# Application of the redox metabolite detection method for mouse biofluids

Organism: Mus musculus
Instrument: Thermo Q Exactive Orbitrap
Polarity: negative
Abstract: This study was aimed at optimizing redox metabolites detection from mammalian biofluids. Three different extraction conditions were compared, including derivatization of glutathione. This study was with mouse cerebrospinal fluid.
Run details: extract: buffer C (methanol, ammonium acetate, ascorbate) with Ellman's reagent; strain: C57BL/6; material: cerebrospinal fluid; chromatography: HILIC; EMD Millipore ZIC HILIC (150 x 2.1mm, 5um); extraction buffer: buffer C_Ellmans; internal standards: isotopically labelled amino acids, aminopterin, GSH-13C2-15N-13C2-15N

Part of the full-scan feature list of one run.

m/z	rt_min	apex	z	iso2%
278.984	5.89	6.5e4	-	-
396.997	5.89	6.4e4	-	-
399.961	5.89	6.1e4	-	-
289.038	5.93	2.1e5	-	-
142.015	5.94	1.0e5	-	-
229.977	5.94	6.6e4	-	-
115.040	5.96	1.4e5	-	-
193.024	5.96	7.7e4	-	-
612.948	5.96	7.1e4	-	-
170.010	5.98	1.2e5	-	-
72.993	5.98	7.7e4	-	-
267.074	5.98	7.3e4	-	-
228.994	5.98	6.2e4	-	-
760.969	6.01	7.8e4	-	-
427.941	6.03	5.7e5	-	-
594.979	6.03	3.4e5	-	-
458.910	6.03	2.8e5	-	-
398.956	6.03	2.8e5	-	-
661.122	6.03	1.9e5	1	-
415.009	6.03	1.9e5	-	-
365.976	6.03	1.4e5	-	-
531.944	6.03	1.4e5	-	-
593.982	6.03	9.9e4	-	-
292.964	6.03	9.6e4	-	-
689.156	6.03	7.6e4	-	-
148.994	6.03	6.4e5	-	-
230.990	6.03	4.7e5	-	-
321.985	6.03	2.4e5	-	-
153.992	6.03	2.3e5	-	-
222.982	6.03	2.1e5	-	-
200.018	6.03	2.0e5	-	-
105.019	6.03	1.9e5	-	-
205.987	6.03	1.8e5	-	-
233.982	6.03	1.2e5	1	-
352.971	6.03	1.2e5	-	-
277.975	6.03	1.1e5	-	-
114.020	6.03	1.1e5	-	-
172.023	6.03	1.0e5	-	-
185.969	6.03	9.9e4	-	-
261.973	6.03	8.9e4	-	-
